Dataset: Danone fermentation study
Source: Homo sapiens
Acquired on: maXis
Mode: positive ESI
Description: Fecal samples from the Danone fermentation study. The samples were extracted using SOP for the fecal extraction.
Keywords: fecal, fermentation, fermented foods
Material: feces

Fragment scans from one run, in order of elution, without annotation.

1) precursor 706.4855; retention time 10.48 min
99.0793 1
226.9526 2
362.9234 1
365.1360 4
389.2473 1
430.9138 2
438.2804 1
467.3058 1
679.4554 1
687.1450 1
703.5595 1
704.4860 1
704.8284 1
706.4872 100

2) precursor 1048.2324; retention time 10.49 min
226.9496 6
706.1323 2
1018.7280 2
1023.7065 4
1024.2032 4
1024.7203 2
1025.2271 3
1044.7406 3
1045.2743 2
1045.7584 3
1046.2469 2
1046.6100 2
1046.7069 38
1048.2316 100

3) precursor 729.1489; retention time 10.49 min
685.4349 68
686.4371 24
687.4417 11
705.4709 20
705.8018 19
706.1544 100
706.4822 97
706.8196 57
707.1513 25
707.4855 11
707.8190 9
725.5897 16
726.6053 14
727.4670 28

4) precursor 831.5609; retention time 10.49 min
226.9525 10
362.9328 5
548.4238 5
559.5020 6
560.5220 5
763.5695 100
764.5729 59
765.5732 14
812.8982 5
827.5634 5
828.2188 5
829.0812 5
829.6190 9
829.6909 9

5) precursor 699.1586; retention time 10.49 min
226.9510 100
267.1832 60
287.1947 28
294.9439 23
313.1947 26
362.9262 43
430.9121 59
496.3347 28
560.5305 28
621.4180 23
696.1337 31
696.4492 34
696.4747 37
696.8129 51

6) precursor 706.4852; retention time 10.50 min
99.0794 1
158.9667 1
226.9511 2
248.1604 1
362.9221 1
365.1336 3
430.9132 2
621.4271 1
703.5421 1
704.1531 1
704.4889 1
704.8231 2
704.9677 1
706.4844 100

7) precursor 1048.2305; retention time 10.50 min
226.9481 2
854.5908 1
995.1869 1
1018.7087 2
1019.1973 2
1024.6987 2
1025.2295 2
1044.7216 1
1045.2577 2
1045.7104 2
1045.7551 2
1046.2386 2
1046.7058 28
1048.2297 100

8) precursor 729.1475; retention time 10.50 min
685.4337 66
686.4457 27
705.4705 23
705.8056 10
706.1492 96
706.4870 100
706.8217 71
707.1503 29
707.4948 16
725.4918 10
725.5978 19
726.5960 12
727.4711 24
727.5904 12

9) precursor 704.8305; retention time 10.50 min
158.9609 22
226.9505 100
305.8722 12
325.2133 12
362.9279 21
365.1409 39
430.9115 33
503.3113 11
621.4202 16
677.4458 11
690.4614 13
701.5067 11
701.5704 14
704.8312 23

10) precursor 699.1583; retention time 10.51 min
215.1446 23
226.9506 100
305.8788 24
313.2017 22
362.9297 27
389.2536 28
409.2725 22
430.9189 43
467.3154 20
496.3347 37
525.3522 24
696.1456 30
696.4792 21
696.8043 37

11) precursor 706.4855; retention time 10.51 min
117.0903 1
158.9633 1
226.9512 2
362.9258 1
365.1360 2
409.2695 1
430.9129 2
438.2900 1
621.4214 1
679.4565 1
704.4972 1
704.8325 1
704.9702 1
706.4854 100

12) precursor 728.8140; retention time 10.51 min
685.4373 60
686.4390 30
687.4315 7
705.4729 10
706.1525 87
706.4852 100
706.8206 95
707.1624 40
707.4874 10
725.1594 11
725.4796 11
725.5844 28
726.1782 5
726.5967 17

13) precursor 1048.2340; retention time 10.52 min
158.9634 1
200.9503 1
226.9500 5
679.4595 1
1017.6901 1
1023.6945 1
1024.1940 1
1024.6970 1
1041.3510 1
1045.2471 3
1045.7151 1
1045.7584 1
1046.7048 17
1048.2306 100

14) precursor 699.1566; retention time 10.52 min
87.0460 21
117.0911 23
226.9520 100
267.1759 56
351.2212 26
362.9254 25
380.2432 21
389.2466 22
447.2856 22
466.8044 22
467.3062 40
525.8528 26
563.3771 23
696.4680 36

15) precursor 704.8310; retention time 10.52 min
117.0901 27
226.9505 100
286.8667 17
325.2133 17
362.9233 39
365.1331 72
430.9149 97
498.9060 19
503.3206 21
505.3362 29
563.3690 27
621.4246 28
701.5265 25
704.8339 32

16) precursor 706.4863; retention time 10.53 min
117.0916 1
226.9523 2
306.2082 1
362.9254 1
365.1382 1
430.9117 1
467.3085 1
563.3814 1
679.4678 1
703.7397 1
704.4904 2
704.8339 2
704.9771 1
706.4860 100

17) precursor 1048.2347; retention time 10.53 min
226.9506 2
362.9279 1
679.4713 1
737.4962 1
910.7236 1
969.6696 1
1023.7184 1
1045.2408 1
1045.2844 1
1045.7632 2
1046.3048 1
1046.5144 1
1046.7129 10
1048.2341 100

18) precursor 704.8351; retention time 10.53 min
158.9599 17
226.9514 100
365.1329 54
389.2547 23
430.9195 52
447.2888 16
498.9075 13
503.3200 18
505.3361 13
561.3635 13
677.4409 16
679.4618 27
701.5548 16
704.8328 42

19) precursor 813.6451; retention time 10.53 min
99.0793 2
150.1286 38
158.9658 3
226.9519 9
338.1073 2
445.3088 3
706.5085 3
706.8218 3
745.5741 3
792.0494 3
810.5330 3
810.6259 3
811.6346 9
813.6434 100

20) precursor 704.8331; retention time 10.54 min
90.9774 20
158.9629 48
226.9529 100
267.1837 15
365.1376 39
366.1384 19
383.2668 16
430.9154 89
498.9054 23
554.3794 22
566.8917 16
621.4135 17
661.4570 22
679.4625 29

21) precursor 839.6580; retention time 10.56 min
158.9648 12
226.9504 68
362.9279 14
430.9115 13
566.8909 16
634.8737 9
702.8600 6
821.5663 6
821.8979 9
822.5579 5
835.5789 6
837.6202 6
837.6786 6
839.6562 100

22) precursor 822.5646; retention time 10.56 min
158.9638 6
226.9497 7
485.2916 5
565.4242 5
785.5157 8
802.7780 8
802.8881 47
803.1057 5
803.2210 100
803.5570 63
803.8959 36
804.2286 10
820.5440 8
822.5682 45

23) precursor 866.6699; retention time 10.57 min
226.9509 16
566.8937 5
581.4326 4
821.8923 5
841.2206 6
861.9416 5
862.2596 13
862.5998 10
862.9345 8
863.5637 13
863.6811 21
864.5849 7
864.6658 11
866.6747 100

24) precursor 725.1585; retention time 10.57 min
685.4359 64
686.4384 33
687.4514 11
705.4579 6
705.7917 6
706.1492 63
706.4904 100
706.7118 6
706.8212 66
707.1536 24
707.4843 11
722.4954 9
723.5883 9
725.1583 47

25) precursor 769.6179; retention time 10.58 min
158.9654 6
226.9505 42
362.9236 6
430.9070 3
498.9069 10
566.8862 3
615.4977 3
706.8195 3
715.8131 4
744.8423 4
766.6118 5
767.5862 4
767.7947 3
769.6207 100

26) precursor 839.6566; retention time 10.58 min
158.9638 6
226.9517 46
362.9300 14
430.9179 12
566.8926 11
634.8799 8
702.8660 12
820.5551 6
821.5489 7
821.8864 6
837.5582 7
837.6494 12
837.8915 6
839.6615 100

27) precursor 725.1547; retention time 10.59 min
588.5291 3
685.4366 52
686.4391 19
687.4434 4
706.0491 4
706.1520 100
706.4879 86
706.8242 41
707.1583 13
707.4852 7
721.5087 8
723.5120 6
723.5577 4
725.1545 55

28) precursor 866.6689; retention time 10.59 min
158.9615 5
226.9535 20
706.8300 4
862.2643 13
862.5545 5
862.5950 7
862.6291 7
863.5385 9
863.5717 11
863.6158 7
863.6970 9
864.6277 7
864.6720 8
866.6769 100

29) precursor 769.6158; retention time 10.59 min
158.9628 4
226.9516 26
362.9259 6
430.9127 4
498.8984 6
499.9152 2
566.8898 4
634.8676 2
706.1599 3
766.6115 5
767.5052 4
767.6331 7
767.8533 3
769.6199 100

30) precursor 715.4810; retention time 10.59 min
90.9740 13
186.1285 11
200.1269 12
226.9515 20
283.2645 13
403.2385 15
645.5480 27
646.5308 12
700.7627 11
711.7875 21
712.5572 23
712.9703 24
713.5457 50
715.4857 100

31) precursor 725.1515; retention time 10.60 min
226.9510 8
588.5367 6
685.4349 63
686.4414 18
706.1520 93
706.4849 100
706.8193 56
707.1570 25
707.4905 8
721.4998 5
722.5113 6
723.4866 7
723.5934 5
725.1535 91

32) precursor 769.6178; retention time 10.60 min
158.9647 5
226.9501 18
362.9276 5
430.9152 9
481.3429 2
498.8985 5
566.8879 3
706.4904 4
744.4915 3
765.6002 3
766.5660 2
766.6188 3
767.5836 3
769.6160 100

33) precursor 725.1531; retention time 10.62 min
685.4398 40
686.4451 18
687.4415 4
706.1521 71
706.4854 69
706.8210 50
707.1552 23
707.4823 5
709.4681 3
721.4978 3
721.5566 4
723.4943 7
723.5977 5
725.1511 100

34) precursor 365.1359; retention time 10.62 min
90.9771 12
158.9622 11
162.9961 1
219.0650 1
226.9507 9
243.0997 1
273.9556 1
296.9984 1
362.2485 1
363.2807 1
365.1355 100

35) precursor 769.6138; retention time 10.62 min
101.0666 4
158.9652 4
226.9497 18
362.9296 4
430.9130 8
498.8901 3
566.8848 5
725.1530 3
725.4871 3
766.6226 3
767.5394 4
767.5804 3
767.6157 2
769.6159 100

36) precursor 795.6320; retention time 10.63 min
136.1104 7
157.1184 6
226.9507 7
233.1765 5
409.2665 6
438.2881 8
554.3674 8
583.9083 5
706.1415 6
791.5309 7
792.0391 8
793.4960 44
793.6091 6
795.6333 100

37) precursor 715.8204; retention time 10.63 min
90.9768 19
226.9500 15
377.2323 11
403.2494 24
447.9077 17
645.5431 83
646.5438 34
647.5505 18
702.1185 11
712.4705 15
712.5747 14
713.5272 19
713.5834 11
715.8182 100

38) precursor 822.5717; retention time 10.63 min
226.9469 11
706.1361 5
802.1995 6
802.8917 58
803.2210 59
803.5630 37
803.8845 22
804.2449 10
818.8998 6
819.6180 8
819.9185 6
820.5427 11
820.6388 7
822.5671 100

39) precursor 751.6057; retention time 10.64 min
226.9514 12
403.2651 9
706.1554 21
706.8092 8
709.3701 8
725.1538 11
725.4818 13
725.8336 15
726.1694 8
748.5114 11
749.5002 33
749.6037 12
749.8378 12
751.6056 100

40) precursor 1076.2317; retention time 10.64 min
226.9527 9
343.2233 4
362.9331 7
430.9215 4
564.2849 4
689.4807 4
770.8394 4
868.6974 5
1047.7324 6
1048.2355 14
1052.7213 5
1053.6722 4
1073.7576 7
1076.2310 100

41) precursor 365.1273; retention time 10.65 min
90.9545 4
90.9762 85
158.9648 59
160.9722 4
161.0197 4
163.0079 5
183.0879 4
226.9526 100
244.1010 5
249.1152 4
294.9422 4
298.9743 5
322.9640 3
363.2447 5

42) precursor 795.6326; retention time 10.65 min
117.0907 8
186.1275 5
226.9491 14
305.8774 4
485.2830 7
496.3258 5
582.3832 4
737.5087 5
747.4887 6
791.5038 5
793.4280 5
793.4926 39
793.6299 7
795.6344 100

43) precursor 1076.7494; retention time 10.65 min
158.9657 8
226.9504 19
362.9322 8
430.9164 12
498.8852 7
868.6957 9
1047.7290 11
1048.2461 23
1048.7395 7
1049.2362 10
1053.2445 6
1073.2427 6
1073.7458 8
1076.7356 100

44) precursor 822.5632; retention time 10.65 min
226.9510 13
706.1572 9
802.5513 9
802.8897 71
803.2245 77
803.5583 35
803.8999 16
804.2357 9
819.6064 11
819.6688 8
820.2349 9
820.5772 23
820.9326 8
822.5679 100

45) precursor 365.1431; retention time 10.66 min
90.9771 80
158.9636 76
161.0205 7
162.9969 7
226.9507 100
228.9568 6
243.0973 5
244.1029 6
299.1130 5

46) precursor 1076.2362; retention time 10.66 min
87.0445 4
226.9520 13
355.1947 5
430.9130 4
770.8406 4
1047.7336 21
1048.2181 9
1048.7400 5
1053.2429 7
1053.7543 9
1054.2216 8
1073.2423 8
1073.7538 11
1076.2262 100

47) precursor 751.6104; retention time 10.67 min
351.2165 6
706.1603 7
706.4962 6
706.8093 8
709.3842 11
725.1454 16
725.4985 40
725.8433 22
726.1640 18
749.4579 7
749.5122 18
749.6098 9
749.8411 18
751.6090 100

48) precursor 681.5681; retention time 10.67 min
150.1316 3
161.0244 3
226.9504 5
337.1050 28
338.1082 8
365.1360 100
366.1391 23
371.2650 4
406.9599 4
665.9363 3
678.4074 18
679.4550 7
679.5644 7
681.5668 67

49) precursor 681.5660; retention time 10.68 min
282.2813 6
337.1032 51
338.1083 10
343.2168 5
365.1357 96
366.1418 20
551.3324 8
663.4443 6
666.6392 5
678.4116 13
679.4111 7
679.4617 10
679.5429 5
681.5644 100

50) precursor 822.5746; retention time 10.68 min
226.9488 8
688.6016 5
785.5324 6
802.8914 37
803.2217 61
803.5689 28
803.9209 8
804.2310 14
804.5801 8
819.5997 6
820.5649 12
820.9128 8
821.0502 8
822.5696 100

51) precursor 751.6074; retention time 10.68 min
706.1448 6
725.1541 23
725.4139 6
725.4932 40
725.8314 35
726.1688 22
726.5051 10
730.1470 8
748.4835 11
748.5960 16
749.5206 19
749.5934 8
749.8408 20
751.6078 100

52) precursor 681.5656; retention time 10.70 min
226.9528 3
275.1253 5
282.2796 3
337.1057 23
338.1068 15
365.1381 70
366.1377 15
495.2688 4
607.3999 3
678.4028 10
678.4525 4
679.4447 5
679.5594 9
681.5675 100

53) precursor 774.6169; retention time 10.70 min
158.9652 13
226.9511 67
362.9254 17
430.9098 24
706.6357 100
707.5702 9
707.6344 64
708.6376 13
725.4908 12
770.5270 9
770.6155 32
771.5402 13
771.6172 22
772.6332 12

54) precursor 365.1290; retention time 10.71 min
90.9764 85
129.9863 7
158.9640 79
226.9199 6
226.9511 100
227.9585 5
230.9834 6
243.1006 9

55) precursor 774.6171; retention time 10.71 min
158.9628 23
226.9488 58
362.9268 18
430.9142 9
706.1460 6
706.6299 100
707.6360 56
708.6423 14
725.4884 6
725.8383 7
770.6158 41
771.5197 6
771.6209 31
774.6204 6

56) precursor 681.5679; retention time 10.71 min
158.9632 7
226.9569 4
243.9408 4
337.1070 42
338.1041 6
365.1362 95
366.1384 33
481.8350 4
547.0397 4
632.4022 7
667.6478 6
678.4059 12
679.4692 11
681.5614 100

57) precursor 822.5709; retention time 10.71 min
158.9649 9
255.1590 5
751.5569 6
786.0187 6
797.5356 5
802.8796 29
803.2197 39
803.5555 17
803.8892 15
804.2209 8
819.6105 8
820.5595 10
821.0315 9
822.5638 100

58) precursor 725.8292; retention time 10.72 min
226.9534 2
685.4409 10
686.4440 6
706.1494 8
706.4865 8
706.8234 3
707.1627 2
709.4783 2
722.5875 2
723.5064 2
723.5910 2
723.8456 2
724.1762 2
725.8310 100

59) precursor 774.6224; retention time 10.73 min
158.9635 12
226.9512 44
362.9236 14
430.9188 13
498.9088 11
566.8859 7
706.6320 100
707.6358 37
708.6334 11
726.1642 9
770.6221 43
771.6149 17
772.6045 8
772.6587 7

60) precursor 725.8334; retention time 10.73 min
554.3774 1
685.4376 9
686.4476 4
706.1529 5
706.4886 6
706.8185 3
722.5279 2
723.1689 1
723.5038 1
723.5973 1
723.8383 2
723.9943 2
724.1754 3
725.8342 100

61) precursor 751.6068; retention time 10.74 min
437.1971 5
725.1513 12
725.4988 43
725.8278 40
726.1735 23
726.5064 12
726.8208 6
748.4943 5
748.5600 4
748.5912 4
749.4999 6
749.5986 8
749.8517 5
751.6083 100

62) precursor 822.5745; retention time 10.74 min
101.0713 3
226.9513 7
397.2693 3
802.8954 14
803.2126 15
803.5532 6
803.8927 6
804.2244 4
818.5574 4
819.2330 3
819.6077 3
820.8923 3
821.0289 6
822.5694 100

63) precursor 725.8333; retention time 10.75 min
117.0934 1
226.9544 1
325.2267 1
685.4366 10
686.4380 3
706.1585 4
706.4796 3
706.8248 2
722.5068 1
723.5117 2
723.8385 1
724.1821 2
724.2529 1
725.8341 100

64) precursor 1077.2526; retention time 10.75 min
158.9666 3
226.9514 12
430.9089 5
647.4415 3
770.8614 3
1005.1221 3
1046.6920 4
1048.7308 3
1073.7593 3
1074.0800 3
1074.2421 3
1075.2839 5
1075.7246 44
1077.2543 100

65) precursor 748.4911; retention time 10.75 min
158.9631 8
226.9512 15
724.8135 23
725.1514 31
725.4135 7
725.4932 100
725.8347 59
726.1686 34
726.5068 19
727.1651 12
744.5084 11
745.5037 11
745.5859 15
746.5851 10

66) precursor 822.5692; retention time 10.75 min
226.9497 7
683.5108 4
785.5168 5
786.0325 4
797.8522 4
802.8892 15
803.2222 26
803.5504 13
804.2247 4
818.8813 6
819.6154 4
820.9113 5
821.0468 8
822.5676 100

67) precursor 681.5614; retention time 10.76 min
159.9248 3
226.9468 4
282.2804 6
337.1045 27
338.0977 3
351.2451 4
365.1364 57
366.1409 16
678.4081 15
678.5787 6
678.7000 3
679.4647 4
679.5836 4
681.5648 100

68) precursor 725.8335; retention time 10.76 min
229.1372 1
325.2136 1
685.4335 8
686.4435 3
706.1526 2
706.4844 2
706.8198 1
720.0988 1
722.5158 1
723.6830 1
723.8452 2
724.1877 2
724.2480 1
725.8317 100

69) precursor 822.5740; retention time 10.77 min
226.9492 4
313.1912 4
502.3485 3
683.4913 4
802.8820 13
803.2220 7
803.5645 13
818.5578 3
818.8823 4
819.2320 3
819.4891 7
820.5592 14
821.0597 4
822.5680 100

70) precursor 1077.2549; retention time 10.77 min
99.0764 3
226.9523 7
362.9273 4
1047.6987 3
1048.2321 3
1053.2256 2
1053.7108 3
1053.7589 3
1073.7028 2
1074.7651 2
1074.8951 2
1075.3005 3
1075.7281 32
1077.2524 100

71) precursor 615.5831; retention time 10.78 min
243.9437 1
283.2574 2
389.7848 1
446.9791 1
567.4215 2
611.8889 2
612.4152 2
612.4929 1
612.8984 2
612.9230 2
613.5093 1
613.9754 1
614.0674 1
615.5852 100

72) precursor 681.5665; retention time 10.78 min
90.9782 2
274.2013 2
337.1050 24
338.1104 3
339.1084 3
339.1956 2
365.0630 2
365.1371 47
366.1393 13
401.2758 3
666.6317 2
678.4097 6
679.4147 5
681.5666 100

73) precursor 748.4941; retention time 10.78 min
676.5857 12
677.5933 17
724.8176 5
725.5016 62
725.8350 100
726.1674 46
726.5056 27
726.8339 13
727.1737 7
744.5092 5
744.8400 8
745.4974 5
745.5842 11
746.5792 6

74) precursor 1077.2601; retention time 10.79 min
226.9515 7
362.9250 2
430.9171 3
431.9344 2
498.8986 2
725.5143 2
777.5444 2
850.6641 2
1046.7135 3
1052.7168 2
1074.6945 2
1074.7815 4
1075.7324 15
1077.2537 100

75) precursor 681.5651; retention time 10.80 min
226.9511 2
270.8641 2
337.1042 20
338.1067 5
365.1391 46
366.1379 8
607.4045 2
615.5828 2
678.4218 7
678.5064 2
679.0912 2
679.4625 4
679.5814 3
681.5653 100

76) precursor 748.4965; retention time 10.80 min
226.9531 8
676.6010 13
677.5942 12
725.1520 19
725.5004 100
725.8359 88
726.1627 58
726.4989 29
726.8318 17
744.4962 11
744.8391 14
745.5948 20
746.5715 8
746.6215 9

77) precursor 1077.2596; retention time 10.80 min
226.9529 11
498.9040 2
634.8807 1
714.8287 1
770.8511 2
795.5520 2
906.9680 1
1039.5609 1
1048.2271 1
1053.2092 2
1074.2662 3
1074.7671 1
1075.7245 16
1077.2517 100

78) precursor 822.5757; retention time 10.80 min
226.9523 5
683.4836 8
684.5044 4
802.8898 9
803.2272 8
803.5503 6
803.8820 4
819.4693 4
819.6491 5
820.4803 4
820.5607 5
820.9120 5
821.0562 4
822.5712 100

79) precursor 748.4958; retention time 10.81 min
676.5773 6
677.6072 6
724.8017 12
725.4285 7
725.4994 96
725.8339 100
726.1685 50
726.4978 22
726.8414 13
744.5063 12
744.8395 15
745.1734 26
745.5797 13
746.5944 6

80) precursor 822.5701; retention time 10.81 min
158.9636 4
503.3151 5
683.5032 5
802.8813 5
803.2213 8
803.5453 3
818.4199 2
818.8782 3
819.4922 3
819.5678 3
820.4750 4
820.5693 5
821.0503 5
822.5699 100

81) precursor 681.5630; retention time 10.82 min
226.9562 5
282.2766 2
337.1050 27
338.1063 7
339.1078 2
365.1360 55
366.1356 11
367.1459 3
379.9145 2
663.4665 3
678.1956 2
678.4176 9
679.4506 8
681.5639 100

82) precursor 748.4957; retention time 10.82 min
226.9503 6
677.5839 7
725.4971 88
725.8322 100
726.1647 49
726.5016 30
726.8375 12
727.1710 6
744.5038 14
744.8350 15
745.1712 8
745.5081 15
745.5874 9
746.5808 7

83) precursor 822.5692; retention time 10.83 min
226.9522 4
545.3570 2
683.5002 3
751.5829 2
786.0139 3
786.5281 2
802.1919 3
802.8907 5
803.2166 4
803.8962 2
820.5690 3
820.6499 3
820.9201 8
822.5685 100

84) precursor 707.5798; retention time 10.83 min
158.9661 4
166.1268 3
226.9509 9
337.1027 4
365.1372 29
366.1422 7
704.4308 4
704.4703 6
704.5577 4
705.1837 3
705.4521 13
705.5181 7
705.8065 7
707.5787 100

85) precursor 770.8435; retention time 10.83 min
158.9638 37
226.9504 100
362.9223 26
430.9138 32
498.8940 33
566.8801 23
706.6309 19
725.8410 38
726.1644 18
726.5105 18
744.8324 16
767.6246 21
768.8662 16
769.1926 36

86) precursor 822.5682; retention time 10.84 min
101.0674 2
786.5565 2
802.8911 5
803.2214 4
803.5513 5
818.5504 1
819.4961 2
819.6425 2
820.2911 1
820.5668 3
820.6374 2
820.9088 3
821.0475 3
822.5676 100

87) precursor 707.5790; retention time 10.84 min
158.9648 4
216.9217 2
226.9493 11
298.9615 2
365.1353 18
366.1411 5
656.2209 2
704.4694 7
704.5960 3
704.9718 3
705.4633 15
705.5802 5
705.7966 11
707.5803 100

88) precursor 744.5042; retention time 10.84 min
200.9530 6
226.9507 5
333.2024 5
676.5838 13
725.1539 8
725.4979 82
725.8338 100
726.1625 66
726.5002 27
726.8256 18
740.8235 6
741.5191 7
741.5724 5
744.4999 44

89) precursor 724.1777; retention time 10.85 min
247.8383 14
429.2865 16
447.2927 15
503.3174 13
554.3815 15
561.3674 15
685.3438 16
685.4314 100
686.4371 46
718.5090 14
721.4656 16
721.6448 18
722.4155 17
724.1818 22

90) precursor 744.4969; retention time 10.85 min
150.1263 11
226.9493 13
610.4822 7
676.5839 7
677.5831 6
725.1512 9
725.4991 100
725.8353 100
726.1672 57
726.4980 26
726.8269 17
727.1518 8
741.5890 7
744.4986 70

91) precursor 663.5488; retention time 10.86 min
158.9639 9
226.9510 34
252.9661 5
311.2941 22
362.9286 8
489.2276 7
498.8734 8
528.8853 5
660.4732 5
660.5268 9
661.4546 20
661.5582 7
661.7853 41
663.5534 100
